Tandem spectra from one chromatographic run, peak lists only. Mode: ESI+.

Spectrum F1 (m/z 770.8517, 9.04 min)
'226.948': 999 / '219.172': 514 / '158.962': 300 / '321.268': 247 / '281.046': 230 / '615.348': 218 / '355.088': 210 / '430.916': 206 / '293.887': 201 / '685.354': 201 / '174.932': 197 / '220.174': 193 / '227.954': 193 / '257.162': 193 / '381.439': 185 / '242.283': 181 / '724.423': 181 / '360.192': 177 / '761.254': 173 / '149.086': 169 / '163.095': 164 / '303.185': 164 / '486.916': 164 / '424.216': 160 / '696.424': 160 / '250.179': 156 / '480.826': 156 / '110.070': 148

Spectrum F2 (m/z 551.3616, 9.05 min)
'549.357': 999 / '145.103': 856 / '507.364': 814 / '135.859': 728 / '115.017': 714 / '510.362': 714 / '266.986': 699 / '363.300': 685 / '511.397': 685 / '525.945': 685 / '275.215': 671 / '298.338': 628 / '369.215': 628 / '548.055': 628 / '132.047': 614 / '548.880': 614 / '122.100': 599 / '427.419': 599 / '509.353': 599 / '358.219': 585 / '549.211': 585 / '252.874': 571 / '352.826': 571 / '368.283': 571 / '512.393': 571 / '515.408': 571 / '524.120': 571 / '313.177': 556

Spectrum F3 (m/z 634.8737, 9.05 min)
'226.952': 999 / '158.962': 617 / '593.475': 248 / '512.403': 198 / '244.140': 184 / '471.363': 184 / '592.381': 181 / '90.975': 174 / '136.103': 174 / '141.982': 163 / '160.072': 163 / '259.139': 163 / '525.256': 163 / '72.029': 159 / '240.955': 159 / '243.136': 159 / '595.456': 159 / '301.151': 156 / '316.158': 156 / '312.003': 152 / '392.196': 152 / '186.101': 145 / '509.277': 145 / '530.134': 145 / '632.410': 145 / '218.027': 142 / '242.953': 142 / '366.086': 142

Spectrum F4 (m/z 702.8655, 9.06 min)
'158.962': 999 / '226.952': 851 / '646.364': 652 / '645.363': 566 / '589.310': 443 / '699.961': 311 / '99.118': 275 / '424.228': 275 / '194.802': 270 / '176.973': 265 / '396.917': 260 / '385.133': 255 / '699.480': 250 / '362.927': 245 / '441.336': 245 / '383.147': 240 / '401.179': 240 / '252.852': 235 / '275.142': 235 / '162.139': 229 / '226.912': 229 / '248.300': 229 / '590.297': 229 / '186.894': 224 / '213.124': 224 / '363.938': 224 / '473.366': 224 / '491.191': 219

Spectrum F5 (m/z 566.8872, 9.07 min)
'158.967': 999 / '564.371': 623 / '122.096': 409 / '226.953': 390 / '563.369': 371 / '497.274': 342 / '565.366': 342 / '242.194': 285 / '219.216': 247 / '227.957': 247 / '523.389': 224 / '277.200': 219 / '282.287': 214 / '564.598': 214 / '293.201': 209 / '175.132': 205 / '505.282': 200 / '533.315': 200 / '142.939': 195 / '186.867': 195 / '481.211': 190 / '253.185': 185 / '310.311': 185 / '359.875': 185 / '221.977': 181 / '338.283': 181 / '518.263': 181 / '518.350': 181

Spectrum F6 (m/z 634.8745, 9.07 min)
'158.962': 999 / '226.952': 992 / '631.440': 440 / '157.124': 426 / '112.125': 391 / '175.127': 391 / '597.834': 370 / '156.948': 356 / '337.295': 356 / '361.202': 342 / '520.463': 328 / '128.948': 321 / '165.089': 321 / '597.499': 314 / '591.454': 307 / '122.103': 300 / '280.040': 300 / '593.477': 300 / '409.892': 280 / '304.976': 272 / '625.422': 272 / '362.921': 265 / '551.342': 259 / '567.226': 259 / '576.307': 259 / '296.993': 251 / '494.907': 251 / '235.235': 245

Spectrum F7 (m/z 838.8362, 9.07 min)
'226.952': 999 / '158.962': 190 / '362.920': 130 / '265.958': 124 / '508.271': 118 / '749.261': 118 / '830.030': 118 / '183.015': 111 / '528.445': 98 / '122.092': 96 / '294.937': 96 / '318.271': 96 / '818.544': 96 / '837.033': 96 / '218.918': 94 / '139.005': 92 / '144.926': 92 / '251.149': 92 / '278.218': 92 / '816.063': 92 / '420.379': 90 / '364.291': 88 / '836.545': 88 / '430.909': 86 / '579.345': 86 / '173.081': 83 / '176.896': 83 / '129.986': 81

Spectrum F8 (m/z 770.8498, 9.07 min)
'226.953': 999 / '158.966': 588 / '219.174': 568 / '362.918': 275 / '303.174': 209 / '666.324': 180 / '715.510': 162 / '163.108': 159 / '750.158': 151 / '108.078': 139 / '236.121': 136 / '213.106': 133 / '279.737': 133 / '700.259': 133 / '701.597': 130 / '185.057': 127 / '205.110': 127 / '220.174': 127 / '393.340': 127 / '756.610': 127 / '285.193': 125 / '341.034': 125 / '492.320': 125 / '509.321': 125 / '725.393': 122 / '726.418': 122 / '244.968': 119 / '298.907': 119

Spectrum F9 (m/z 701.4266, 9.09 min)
'226.949': 999 / '701.420': 633 / '645.356': 562 / '699.486': 301 / '646.379': 237 / '266.989': 221 / '698.473': 212 / '158.964': 209 / '362.925': 209 / '685.448': 197 / '197.176': 178 / '629.312': 175 / '100.101': 172 / '479.335': 169 / '568.877': 169 / '144.981': 166 / '646.431': 160 / '107.962': 157 / '184.887': 157 / '547.138': 154 / '663.419': 154 / '228.149': 151 / '230.013': 151 / '130.060': 145 / '369.235': 145 / '643.157': 145 / '197.968': 138 / '698.995': 138

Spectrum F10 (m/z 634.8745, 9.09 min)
'226.950': 999 / '158.961': 755 / '227.953': 351 / '117.092': 345 / '133.078': 297 / '228.946': 297 / '633.337': 297 / '122.100': 291 / '543.433': 291 / '51.035': 285 / '159.106': 285 / '199.185': 280 / '191.141': 274 / '362.925': 274 / '520.236': 274 / '195.130': 268 / '521.313': 268 / '542.010': 268 / '632.448': 268 / '197.970': 262 / '497.377': 262 / '551.366': 262 / '310.297': 250 / '593.399': 250 / '157.104': 244 / '170.116': 244 / '313.178': 244 / '351.049': 244

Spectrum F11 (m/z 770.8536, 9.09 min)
'219.174': 999 / '226.950': 482 / '158.965': 401 / '252.877': 401 / '201.182': 360 / '262.794': 325 / '610.342': 314 / '249.136': 308 / '364.926': 302 / '259.940': 285 / '239.134': 279 / '259.119': 279 / '495.341': 279 / '161.860': 273 / '194.994': 273 / '220.173': 273 / '375.160': 273 / '379.087': 273 / '303.896': 267 / '702.441': 267 / '188.930': 261 / '554.856': 261 / '509.353': 256 / '197.014': 250 / '294.925': 250 / '388.853': 250 / '733.629': 250 / '188.102': 244

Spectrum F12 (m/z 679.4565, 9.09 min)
'679.458': 999 / '495.258': 800 / '439.200': 687 / '383.140': 460 / '549.306': 460 / '551.333': 449 / '677.456': 443 / '427.247': 335 / '83.970': 329 / '396.865': 324 / '164.149': 312 / '123.116': 290 / '200.953': 284 / '575.342': 284 / '290.797': 278 / '455.200': 272 / '220.884': 267 / '242.928': 267 / '270.998': 250 / '546.388': 250 / '340.288': 244 / '496.258': 244 / '664.483': 244 / '676.685': 244 / '677.602': 244 / '477.328': 238 / '520.341': 238 / '343.059': 233

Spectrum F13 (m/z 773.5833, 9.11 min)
'219.172': 999 / '226.948': 501 / '220.178': 364 / '158.962': 260 / '163.108': 241 / '305.190': 195 / '723.493': 185 / '213.013': 172 / '227.953': 166 / '520.386': 160 / '124.088': 156 / '493.323': 156 / '495.868': 156 / '526.812': 156 / '567.401': 156 / '198.012': 153 / '463.883': 153 / '201.162': 150 / '220.952': 150 / '283.267': 150 / '479.374': 150 / '546.374': 150 / '584.886': 150 / '495.390': 146 / '123.119': 143 / '453.325': 143 / '716.521': 143 / '132.984': 140

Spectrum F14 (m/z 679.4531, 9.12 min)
'679.455': 999 / '495.267': 419 / '552.343': 319 / '383.133': 261 / '511.272': 244 / '629.410': 244 / '381.132': 215 / '184.048': 211 / '122.096': 204 / '440.218': 204 / '533.089': 200 / '492.554': 193 / '439.206': 190 / '641.517': 186 / '252.973': 179 / '309.287': 179 / '109.105': 175 / '194.857': 172 / '232.222': 172 / '281.905': 172 / '252.871': 161 / '322.861': 161 / '265.119': 158 / '435.091': 154 / '677.449': 154 / '485.902': 150 / '555.465': 150 / '374.844': 147

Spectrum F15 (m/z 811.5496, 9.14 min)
'811.556': 999 / '226.957': 403 / '754.563': 321 / '228.955': 280 / '324.866': 270 / '356.259': 260 / '259.244': 255 / '360.305': 255 / '568.354': 250 / '337.117': 245 / '358.272': 245 / '809.032': 240 / '242.841': 235 / '277.166': 235 / '216.929': 224 / '129.986': 219 / '202.094': 219 / '603.775': 219 / '101.057': 209 / '315.153': 204 / '448.291': 204 / '150.131': 199 / '243.127': 199 / '470.788': 199 / '778.539': 199 / '808.353': 199 / '536.767': 189 / '638.812': 189

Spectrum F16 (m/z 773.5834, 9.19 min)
'773.579': 999 / '219.171': 497 / '455.293': 271 / '186.098': 262 / '434.733': 262 / '255.168': 253 / '125.872': 244 / '151.191': 240 / '170.101': 235 / '251.121': 230 / '249.122': 226 / '226.947': 221 / '290.145': 217 / '465.281': 217 / '492.117': 217 / '221.186': 212 / '158.963': 208 / '163.108': 208 / '441.298': 208 / '514.816': 203 / '128.113': 190 / '342.292': 190 / '494.360': 190 / '510.358': 185 / '771.409': 185 / '288.922': 181 / '457.756': 181 / '312.879': 176

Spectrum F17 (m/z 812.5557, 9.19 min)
'265.966': 999 / '508.298': 910 / '401.781': 838 / '577.497': 821 / '236.929': 749 / '411.917': 749 / '468.063': 731 / '360.336': 713 / '457.866': 696 / '336.021': 678 / '387.213': 606 / '128.948': 589 / '692.453': 589 / '792.519': 571 / '809.523': 571 / '329.236': 535 / '337.149': 535 / '608.632': 535 / '645.440': 517 / '327.199': 500 / '389.842': 500 / '429.277': 500 / '489.299': 500 / '571.443': 500 / '574.325': 500 / '730.758': 500 / '296.132': 482 / '335.211': 482

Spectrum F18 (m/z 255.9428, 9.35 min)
'158.925': 999 / '171.107': 447 / '140.918': 388 / '112.923': 378 / '97.976': 268 / '151.007': 253 / '130.930': 249 / '44.995': 234 / '161.040': 229 / '170.023': 224 / '184.110': 209 / '240.882': 209 / '248.893': 194 / '162.928': 189 / '156.083': 184 / '173.914': 179 / '186.919': 179 / '212.917': 169 / '176.939': 164 / '218.082': 159 / '132.876': 149 / '157.969': 144 / '156.887': 139 / '251.045': 124 / '133.025': 109 / '140.992': 94 / '206.919': 89 / '161.106': 80

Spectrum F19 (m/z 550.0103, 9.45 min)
'115.958': 999 / '117.959': 363 / '181.087': 238 / '438.239': 234 / '395.466': 221 / '146.021': 212 / '421.731': 212 / '203.761': 208 / '242.947': 203 / '247.926': 203 / '368.081': 203 / '454.275': 203 / '470.763': 203 / '248.902': 199 / '133.967': 195 / '153.977': 195 / '214.914': 195 / '262.949': 195 / '410.872': 195 / '259.943': 186 / '479.439': 186 / '486.675': 186 / '427.724': 182 / '452.944': 182 / '199.072': 177 / '210.837': 177 / '349.094': 173 / '422.880': 169

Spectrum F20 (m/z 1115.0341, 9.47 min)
'194.035': 999 / '196.032': 300 / '616.648': 118 / '118.971': 114 / '193.834': 108 / '109.094': 104 / '749.412': 102 / '518.975': 98 / '199.098': 90 / '830.196': 90 / '195.030': 88 / '1086.222': 86 / '793.562': 82 / '285.166': 80 / '148.996': 78 / '901.947': 78 / '197.031': 76 / '204.029': 76 / '614.801': 76 / '176.029': 74 / '177.007': 72 / '199.126': 72 / '178.020': 68 / '629.730': 68 / '192.021': 66 / '196.230': 60 / '368.130': 60 / '513.738': 60

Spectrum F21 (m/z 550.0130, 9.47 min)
'92.036': 999 / '382.750': 953 / '338.353': 845 / '458.787': 845 / '342.908': 830 / '395.233': 830 / '299.905': 799 / '330.285': 768 / '457.995': 753 / '485.714': 753 / '431.925': 738 / '230.890': 722 / '236.953': 692 / '246.915': 692 / '232.914': 661 / '334.763': 661 / '476.428': 661 / '248.930': 645 / '260.804': 645 / '393.340': 645 / '135.999': 630 / '429.950': 630 / '544.204': 630 / '543.962': 615 / '170.922': 599 / '248.990': 599 / '344.849': 599 / '247.933': 584

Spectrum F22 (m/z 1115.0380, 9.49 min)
'194.034': 999 / '196.033': 763 / '197.035': 185 / '70.004': 176 / '195.041': 170 / '45.951': 164 / '922.041': 154 / '191.910': 151 / '117.867': 142 / '148.846': 139 / '601.250': 139 / '159.810': 130 / '923.601': 130 / '70.076': 127 / '864.143': 121 / '91.937': 118 / '364.854': 118 / '204.026': 112 / '883.754': 109 / '978.438': 103 / '198.026': 100 / '154.090': 97 / '1066.956': 97 / '927.561': 91 / '212.000': 88 / '922.996': 88 / '158.976': 85 / '172.202': 82

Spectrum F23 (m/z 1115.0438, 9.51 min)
'194.033': 999 / '196.032': 448 / '195.037': 188 / '422.672': 137 / '644.000': 115 / '828.041': 107 / '161.013': 105 / '549.393': 97 / '866.661': 89 / '982.065': 87 / '197.033': 83 / '175.997': 79 / '269.055': 79 / '617.696': 79 / '882.134': 79 / '921.994': 75 / '156.838': 73 / '889.533': 73 / '68.969': 71 / '192.020': 67 / '534.377': 67 / '176.026': 65 / '194.194': 63 / '735.393': 63 / '1041.668': 63 / '204.023': 61 / '152.995': 57 / '192.876': 44

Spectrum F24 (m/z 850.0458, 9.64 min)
'807.987': 999 / '795.812': 414 / '808.999': 407 / '452.922': 370 / '161.033': 340 / '164.964': 318 / '562.769': 318 / '621.332': 311 / '676.003': 289 / '742.686': 289 / '245.931': 281 / '690.229': 281 / '361.977': 274 / '681.597': 274 / '447.946': 259 / '337.944': 244 / '680.132': 229 / '563.969': 215 / '655.950': 215 / '786.624': 215 / '233.915': 207 / '381.824': 200 / '658.685': 178 / '641.587': 170 / '699.642': 170 / '809.990': 163 / '600.347': 155 / '807.205': 141

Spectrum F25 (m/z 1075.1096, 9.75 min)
'154.092': 999 / '77.074': 304 / '157.079': 252 / '83.021': 242 / '936.937': 242 / '150.993': 221 / '1023.007': 211 / '704.589': 206 / '341.913': 196 / '939.010': 185 / '153.089': 180 / '273.145': 170 / '563.459': 170 / '921.986': 170 / '899.963': 160 / '945.921': 160 / '1056.948': 149 / '728.737': 134 / '956.873': 129 / '633.757': 124 / '740.020': 93 / '974.457': 88 / '158.021': 77 / '1005.916': 77 / '793.484': 46 / '978.363': 41

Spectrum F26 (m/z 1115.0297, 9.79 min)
'194.031': 999 / '196.033': 484 / '129.052': 158 / '865.904': 133 / '176.050': 119 / '882.629': 116 / '177.023': 113 / '192.012': 111 / '182.908': 108 / '572.967': 105 / '383.319': 100 / '921.979': 97 / '475.742': 94 / '190.056': 86 / '950.413': 86 / '989.770': 86 / '184.183': 83 / '968.074': 80 / '987.729': 80 / '831.647': 75 / '886.608': 72 / '359.256': 69 / '554.701': 69 / '944.078': 69 / '890.624': 61 / '913.062': 61 / '695.600': 44 / '194.163': 39

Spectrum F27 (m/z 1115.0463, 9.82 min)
'194.032': 999 / '196.035': 675 / '199.027': 237 / '458.855': 205 / '195.040': 201 / '990.497': 196 / '176.018': 192 / '108.943': 187 / '485.363': 187 / '922.019': 187 / '395.890': 182 / '625.935': 173 / '150.993': 164 / '114.982': 160 / '185.802': 160 / '192.009': 160 / '787.881': 160 / '1089.957': 160 / '874.483': 141 / '769.928': 137 / '789.966': 132 / '1019.578': 132 / '1080.096': 132 / '1079.854': 128 / '202.009': 123 / '175.190': 119 / '183.204': 119 / '951.475': 119

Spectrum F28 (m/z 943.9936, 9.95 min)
'943.994': 999 / '562.816': 503 / '478.868': 401 / '612.685': 362 / '803.872': 354 / '922.021': 354 / '418.308': 338 / '107.966': 330 / '453.952': 322 / '765.604': 322 / '722.559': 315 / '716.143': 307 / '599.002': 299 / '708.308': 268 / '732.621': 260 / '902.041': 260 / '790.022': 252 / '544.914': 236 / '698.879': 228 / '628.756': 205 / '807.307': 197 / '620.394': 181 / '854.550': 165 / '807.963': 110 / '922.928': 110 / '312.720': 94 / '619.671': 55

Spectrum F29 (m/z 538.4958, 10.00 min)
'395.485': 999 / '357.869': 444 / '499.003': 407 / '424.445': 377 / '111.982': 363 / '135.973': 340 / '278.895': 340 / '442.504': 340 / '451.962': 340 / '186.984': 326 / '278.869': 326 / '297.834': 326 / '339.969': 311 / '442.470': 303 / '348.871': 296 / '383.303': 296 / '464.363': 296 / '415.245': 281 / '452.944': 281 / '247.923': 274 / '377.937': 274 / '255.957': 266 / '327.048': 266 / '386.462': 266 / '143.938': 259 / '311.679': 259 / '409.796': 252 / '294.221': 237

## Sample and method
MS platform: maXis
Study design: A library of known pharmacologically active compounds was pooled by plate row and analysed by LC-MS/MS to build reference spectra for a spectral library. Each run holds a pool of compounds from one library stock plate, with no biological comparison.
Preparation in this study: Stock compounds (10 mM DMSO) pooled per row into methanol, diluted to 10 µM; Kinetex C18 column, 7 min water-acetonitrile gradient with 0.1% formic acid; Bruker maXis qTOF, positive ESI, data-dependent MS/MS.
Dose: 10 µM
Run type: standard
Extract: methanol
Study: NIH Pharmacologically Active Library
